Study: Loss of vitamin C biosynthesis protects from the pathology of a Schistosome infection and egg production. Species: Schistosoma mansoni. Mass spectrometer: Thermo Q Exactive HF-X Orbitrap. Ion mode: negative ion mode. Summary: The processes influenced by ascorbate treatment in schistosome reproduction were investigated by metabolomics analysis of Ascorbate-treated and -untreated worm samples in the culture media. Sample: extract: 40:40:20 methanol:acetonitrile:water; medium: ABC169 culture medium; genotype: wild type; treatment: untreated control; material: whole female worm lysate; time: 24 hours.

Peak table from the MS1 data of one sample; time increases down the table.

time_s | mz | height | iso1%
387 | 180.059 | 1.2e5 | -
388 | 319.094 | 7.3e5 | -
388 | 366.109 | 6.3e5 | -
388 | 125.900 | 5.2e5 | -
388 | 277.074 | 2.0e5 | -
388 | 275.048 | 1.7e5 | -
388 | 377.090 | 1.6e5 | -
388 | 136.048 | 1.5e5 | -
388 | 329.147 | 1.3e5 | -
389 | 237.160 | 8.1e5 | -
389 | 242.052 | 1.9e5 | -
389 | 169.834 | 1.3e5 | -
389 | 395.081 | 1.3e5 | -
389 | 167.837 | 1.1e5 | -
389 | 283.352 | 1.0e5 | -
389 | 228.205 | 1.0e5 | -
389 | 219.034 | 9.8e4 | -
390 | 174.829 | 2.4e6 | -
390 | 171.834 | 5.8e5 | -
390 | 117.056 | 2.0e5 | -
390 | 140.986 | 1.7e5 | -
392 | 127.015 | 2.0e5 | -
392 | 137.044 | 1.4e5 | -
392 | 283.256 | 1.4e5 | -
393 | 101.025 | 1.1e6 | -
394 | 115.003 | 6.5e5 | -
394 | 255.157 | 2.1e5 | -
394 | 170.829 | 1.6e5 | -
394 | 255.225 | 1.5e5 | -
395 | 255.237 | 5.3e5 | -
395 | 175.828 | 3.9e5 | -
395 | 223.020 | 2.0e5 | -
396 | 176.826 | 1.9e6 | -
396 | 174.827 | 1.5e6 | -
396 | 240.970 | 7.6e5 | -
396 | 202.026 | 4.5e5 | -
396 | 242.966 | 4.0e5 | -
396 | 71.014 | 3.5e5 | -
396 | 178.823 | 2.3e5 | -
396 | 172.872 | 2.3e5 | -
396 | 172.788 | 2.1e5 | -
396 | 299.006 | 1.7e5 | -
396 | 172.826 | 1.6e5 | -
396 | 185.057 | 1.4e5 | -
396 | 138.988 | 1.2e5 | -
396 | 136.863 | 1.2e5 | -
396 | 180.062 | 1.2e5 | -
396 | 144.045 | 1.1e5 | -
397 | 192.959 | 2.6e5 | -
397 | 178.978 | 1.2e5 | -
398 | 114.034 | 4.3e5 | -
398 | 285.271 | 2.3e5 | -
398 | 141.049 | 2.1e5 | -
398 | 170.793 | 2.0e5 | -
398 | 283.178 | 1.2e5 | -
398 | 115.053 | 1.2e5 | -
398 | 271.228 | 1.2e5 | -
398 | 311.296 | 1.0e5 | -
400 | 180.069 | 3.7e5 | -
400 | 244.965 | 2.7e5 | -
400 | 141.013 | 1.5e5 | -
400 | 218.022 | 1.5e5 | -
400 | 234.976 | 1.5e5 | -
400 | 168.878 | 1.2e5 | -
401 | 315.930 | 5.8e5 | -
401 | 146.046 | 5.3e5 | -
401 | 313.934 | 5.1e5 | -
401 | 317.928 | 3.1e5 | -
401 | 278.044 | 2.1e5 | -
401 | 236.992 | 1.9e5 | -
401 | 171.077 | 1.3e5 | -
401 | 338.056 | 1.2e5 | -
401 | 319.926 | 1.2e5 | -
401 | 157.040 | 1.1e5 | -
401 | 101.062 | 9.8e4 | -
402 | 163.040 | 2.8e5 | -
402 | 253.999 | 2.2e5 | -
402 | 140.986 | 2.0e5 | -
402 | 256.094 | 2.0e5 | -
402 | 119.050 | 1.8e5 | -
402 | 143.021 | 1.7e5 | -
402 | 193.013 | 1.7e5 | -
402 | 337.044 | 1.1e5 | -
402 | 160.061 | 1.1e5 | -
402 | 404.114 | 1.0e5 | -
403 | 157.037 | 2.1e6 | 5
403 | 238.025 | 7.6e5 | -
403 | 262.070 | 4.6e5 | 17
403 | 202.049 | 2.7e5 | -
403 | 240.022 | 2.5e5 | -
403 | 97.004 | 1.5e5 | -
403 | 276.055 | 1.2e5 | -
403 | 383.122 | 1.2e5 | -
403 | 126.020 | 1.1e5 | -
404 | 114.033 | 3.0e5 | -
404 | 137.036 | 2.5e5 | -
404 | 132.946 | 1.7e5 | -
404 | 255.225 | 1.7e5 | -
404 | 145.087 | 1.3e5 | -
404 | 120.035 | 1.2e5 | -
404 | 225.099 | 1.1e5 | -
405 | 129.019 | 2.5e6 | 4
405 | 99.009 | 1.7e6 | -
405 | 377.090 | 2.1e5 | -
405 | 173.118 | 9.9e4 | -
406 | 174.017 | 1.8e6 | 6
406 | 215.067 | 1.1e6 | 9
406 | 293.014 | 2.1e5 | -
406 | 141.020 | 1.7e5 | -
406 | 387.074 | 1.7e5 | -
406 | 242.115 | 1.2e5 | -
406 | 324.904 | 1.2e5 | -
406 | 201.113 | 1.0e5 | -
408 | 122.025 | 2.4e5 | -
408 | 113.996 | 1.6e5 | -
409 | 98.967 | 4.6e5 | -
409 | 134.866 | 2.3e5 | -
409 | 119.059 | 1.9e5 | -
409 | 119.947 | 1.8e5 | -
409 | 155.037 | 1.1e5 | -
410 | 121.030 | 2.6e6 | -
410 | 87.009 | 7.4e5 | -
410 | 170.837 | 1.7e5 | -
410 | 127.040 | 1.2e5 | -
410 | 126.031 | 1.1e5 | -
410 | 180.088 | 1.1e5 | -
411 | 208.935 | 2.4e6 | -
411 | 210.932 | 8.9e5 | -
411 | 189.044 | 8.4e5 | -
411 | 145.062 | 3.6e5 | -
411 | 132.954 | 3.1e5 | -
411 | 402.117 | 2.2e5 | -
411 | 232.925 | 1.8e5 | -
411 | 286.912 | 1.7e5 | -
411 | 244.068 | 1.2e5 | -
411 | 172.788 | 1.1e5 | -
411 | 288.909 | 1.1e5 | -
411 | 241.093 | 9.9e4 | -
411 | 194.906 | 9.6e4 | -
412 | 330.919 | 1.4e5 | -
413 | 92.928 | 1.5e6 | -
413 | 172.958 | 1.0e6 | -
413 | 216.099 | 3.7e5 | -
413 | 246.110 | 2.5e5 | -
413 | 376.118 | 2.2e5 | -
413 | 255.309 | 2.1e5 | -
413 | 170.875 | 1.7e5 | -
413 | 165.059 | 1.2e5 | -
414 | 245.043 | 1.9e6 | 7
414 | 176.826 | 9.2e5 | -
414 | 130.957 | 6.7e5 | -
414 | 371.137 | 2.9e5 | -
414 | 209.934 | 2.4e5 | -
414 | 163.061 | 1.1e5 | -
415 | 205.083 | 8.0e5 | -
415 | 173.831 | 6.6e5 | -
415 | 167.837 | 5.4e5 | -
415 | 134.865 | 4.9e5 | -
415 | 169.834 | 4.5e5 | -
415 | 244.167 | 3.0e5 | -
415 | 136.863 | 2.4e5 | -
415 | 255.225 | 1.9e5 | -
417 | 285.046 | 3.2e5 | -
417 | 134.866 | 2.3e5 | -
417 | 173.093 | 2.3e5 | -
417 | 155.005 | 2.1e5 | -
417 | 119.011 | 1.7e5 | -
417 | 228.099 | 1.6e5 | -
417 | 137.967 | 1.4e5 | -
417 | 131.046 | 1.4e5 | -
417 | 154.966 | 1.3e5 | -
417 | 141.013 | 1.0e5 | -
417 | 125.036 | 9.8e4 | -
418 | 94.981 | 1.8e6 | -
418 | 175.072 | 7.7e5 | 7
418 | 258.921 | 1.8e5 | -
419 | 369.121 | 9.8e5 | 17
419 | 152.996 | 3.0e5 | -
419 | 127.897 | 1.8e5 | -
419 | 197.808 | 9.8e4 | -
420 | 94.925 | 1.1e6 | -
420 | 368.125 | 2.6e5 | -
420 | 279.099 | 2.6e5 | -
420 | 118.969 | 2.0e5 | -
420 | 96.922 | 1.8e5 | -
420 | 255.822 | 1.6e5 | -
420 | 92.930 | 1.2e5 | -
420 | 282.778 | 1.1e5 | -
421 | 222.135 | 5.0e5 | 12
421 | 156.998 | 3.9e5 | -
421 | 136.863 | 2.3e5 | -
421 | 277.051 | 1.7e5 | -
421 | 150.889 | 1.0e5 | -
422 | 172.832 | 8.8e5 | -
422 | 215.026 | 6.4e5 | -
422 | 121.039 | 1.9e5 | -
422 | 119.059 | 1.8e5 | -
422 | 241.094 | 1.6e5 | -
422 | 155.038 | 1.5e5 | -
422 | 284.775 | 1.1e5 | -
